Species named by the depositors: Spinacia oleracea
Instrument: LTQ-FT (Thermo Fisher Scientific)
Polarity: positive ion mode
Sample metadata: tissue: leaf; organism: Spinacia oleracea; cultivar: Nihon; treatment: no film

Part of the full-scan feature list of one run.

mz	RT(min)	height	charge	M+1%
350.117	28.72	2.7e4	-	-
381.036	28.72	1.1e4	-	-
308.001	28.72	1.1e4	-	-
521.093	28.75	2.4e4	-	-
460.687	28.75	9.4e3	-	-
309.998	28.78	1.1e4	-	-
236.184	28.81	2.0e4	-	-
1204.629	28.87	1.4e4	1	47
551.353	28.87	1.2e4	-	-
1123.682	28.90	3.0e4	-	-
1139.656	28.90	1.5e4	-	-
344.149	28.90	1.2e4	-	-
1204.377	28.90	9.0e3	2	154
971.452	28.90	8.3e3	1	65
691.055	28.93	1.8e4	-	-
308.001	28.93	1.4e4	-	-
394.896	28.93	1.0e4	-	-
425.271	28.93	9.9e3	-	-
963.904	28.93	8.4e3	-	-
502.594	28.93	8.4e3	-	-
1205.131	28.93	8.1e3	2	85
304.640	28.93	8.1e3	-	-
269.803	28.96	8.1e3	-	-
394.885	28.99	1.4e4	-	-
359.735	28.99	9.0e3	-	-
539.598	28.99	8.3e3	-	-
969.753	29.02	3.1e4	-	-
1278.587	29.02	1.7e4	-	-
1426.654	29.02	1.6e4	-	-
692.680	29.02	1.5e4	-	-
1042.730	29.02	1.3e4	3	110
691.071	29.02	1.2e4	-	-
614.285	29.02	1.1e4	-	-
1211.436	29.02	9.1e3	-	-
808.955	29.02	8.0e3	-	-
969.953	29.05	2.9e4	-	-
968.947	29.05	1.9e4	-	-
425.265	29.05	1.2e4	-	-
692.537	29.05	1.1e4	-	-
368.569	29.05	7.9e3	-	-
970.151	29.08	1.8e4	-	-
691.015	29.08	1.6e4	-	-
614.238	29.08	1.5e4	-	-
692.823	29.08	1.5e4	-	-
552.817	29.08	1.4e4	-	-
309.998	29.08	1.2e4	-	-
1359.114	29.08	1.1e4	-	-
610.213	29.08	1.1e4	-	-
502.564	29.08	1.1e4	-	-
1026.225	29.08	1.0e4	-	-
460.685	29.08	8.5e3	-	-
394.879	29.08	8.5e3	-	-
394.873	29.08	8.5e3	-	-
1013.499	29.11	1.6e4	1	43
679.371	29.11	1.2e4	-	-
502.588	29.11	1.0e4	-	-
976.143	29.11	9.4e3	3	119
503.338	29.11	8.3e3	-	-
999.483	29.11	8.0e3	1	63
1025.723	29.15	1.3e4	3	108
394.891	29.15	1.2e4	-	-
1025.894	29.15	1.2e4	-	-
614.270	29.18	2.0e4	-	-
1013.573	29.18	1.5e4	-	-
1012.971	29.21	3.2e4	-	-
1013.773	29.21	1.4e4	-	-
308.001	29.21	1.3e4	-	-
381.036	29.21	1.1e4	-	-
1012.569	29.21	8.6e3	-	-
1013.373	29.24	2.3e4	-	-
236.184	29.24	2.3e4	-	-
843.976	29.24	2.1e4	-	-
724.124	29.24	8.0e3	-	-
1013.172	29.28	2.9e4	-	-
1277.582	29.28	2.7e4	1	59
1076.565	29.28	1.4e4	1	62
439.358	29.28	1.3e4	-	-
897.488	29.28	1.1e4	-	-
1059.541	29.28	9.4e3	-	-
1012.771	29.31	2.0e4	1	41
368.561	29.34	8.0e3	-	-
350.117	29.37	2.3e4	-	-
1192.579	29.37	1.5e4	1	57
1013.497	29.37	1.2e4	-	-
309.998	29.49	1.3e4	-	-
502.573	29.49	9.2e3	-	-
614.248	29.52	1.7e4	-	-
691.027	29.52	1.7e4	-	-
552.825	29.52	1.3e4	-	-
551.854	29.52	1.2e4	2	35
789.766	29.52	1.1e4	-	-
607.131	29.55	3.0e4	1	31
350.117	29.55	2.6e4	1	20
333.061	29.58	1.4e4	-	-
551.353	29.61	1.0e4	1	39
236.184	29.64	2.3e4	1	11
691.035	29.73	1.9e4	-	-
614.254	29.73	1.8e4	-	-
552.831	29.73	1.5e4	-	-
789.748	29.73	1.4e4	-	-
394.882	29.73	1.1e4	-	-
460.694	29.73	1.0e4	-	-
1382.024	29.73	1.0e4	-	-
541.274	29.73	8.6e3	-	-
502.576	29.85	1.0e4	-	-
378.030	29.85	8.5e3	-	-
789.767	29.91	1.5e4	-	-
394.887	29.91	1.3e4	-	-
460.700	29.91	1.2e4	-	-
812.419	29.91	1.1e4	-	-
425.264	29.91	1.1e4	-	-
368.564	29.91	9.4e3	-	-
614.267	29.94	2.0e4	-	-
691.047	29.94	2.0e4	-	-
552.842	29.97	1.6e4	-	-
394.892	29.97	1.1e4	-	-
460.707	29.97	1.0e4	-	-
921.394	29.97	1.0e4	-	-
350.117	30.00	2.6e4	1	16
1105.666	30.03	1.1e4	-	-
502.589	30.06	1.1e4	-	-
425.272	30.06	9.7e3	-	-
809.397	30.06	9.7e3	-	-
1045.168	30.09	2.7e4	-	-
663.304	30.09	2.3e4	-	-
1045.367	30.09	2.2e4	-	-
679.299	30.09	1.7e4	1	35
1044.966	30.12	2.1e4	-	-
1044.766	30.15	2.0e4	1	36
691.060	30.15	1.9e4	-	-
614.280	30.15	1.8e4	-	-
552.853	30.15	1.7e4	-	-
789.780	30.15	1.6e4	-	-
1045.569	30.15	1.4e4	-	-
1382.069	30.15	1.1e4	-	-
921.405	30.15	1.1e4	-	-
502.593	30.15	1.1e4	-	-
425.278	30.15	1.0e4	-	-
1155.845	30.17	2.8e4	3	128
236.184	30.17	2.2e4	-	-
349.578	30.17	1.6e4	-	-
1397.309	30.17	1.3e4	1	88
233.057	30.17	1.1e4	-	-
502.602	30.17	8.1e3	-	-
614.289	30.20	1.4e4	-	-
974.534	30.20	1.3e4	-	-
311.222	30.20	1.3e4	-	-
394.904	30.20	8.8e3	-	-
501.146	30.20	8.5e3	-	-
691.077	30.23	1.9e4	-	-
614.296	30.23	1.8e4	-	-
552.862	30.23	1.5e4	-	-
789.803	30.23	1.5e4	-	-
1105.701	30.23	1.3e4	-	-
309.998	30.23	1.2e4	-	-
394.909	30.23	1.0e4	-	-
460.721	30.23	1.0e4	-	-
425.284	30.23	9.4e3	-	-
308.001	30.29	1.4e4	-	-
394.900	30.29	1.2e4	-	-
547.146	30.32	2.0e4	-	-
1277.583	30.35	3.2e4	1	47
691.064	30.35	1.8e4	-	-
502.596	30.35	1.0e4	-	-
460.713	30.35	1.0e4	-	-
425.274	30.35	8.9e3	-	-
381.036	30.38	1.1e4	-	-
541.282	30.41	2.3e4	-	-
552.847	30.41	1.4e4	-	-
643.277	30.41	9.1e3	-	-
309.998	30.44	1.4e4	-	-
614.264	30.47	1.5e4	-	-
308.001	30.47	1.2e4	-	-
552.839	30.47	1.1e4	-	-
394.890	30.47	9.6e3	-	-
669.146	30.50	2.8e4	1	22
394.897	30.53	1.1e4	-	-
789.763	30.56	1.1e4	-	-
691.044	30.59	1.4e4	-	-
309.998	30.59	1.2e4	-	-
921.384	30.59	8.7e3	-	-
502.577	30.62	1.0e4	-	-
425.259	30.71	8.2e3	-	-
691.030	30.74	1.9e4	-	-
236.184	30.77	2.5e4	-	-
614.252	30.77	1.8e4	-	-
609.266	30.77	1.6e4	-	-
552.830	30.77	1.6e4	-	-
789.747	30.77	1.5e4	-	-
394.881	30.77	1.2e4	-	-
502.570	30.77	1.1e4	-	-
921.367	30.77	1.1e4	-	-
425.254	30.77	1.0e4	-	-
382.030	30.77	9.5e3	-	-
552.826	30.80	1.4e4	-	-
460.692	30.80	1.0e4	-	-
368.555	30.80	8.0e3	-	-
188.019	30.80	8.0e3	-	-
699.157	30.83	3.2e4	1	33
350.117	30.83	2.6e4	-	-
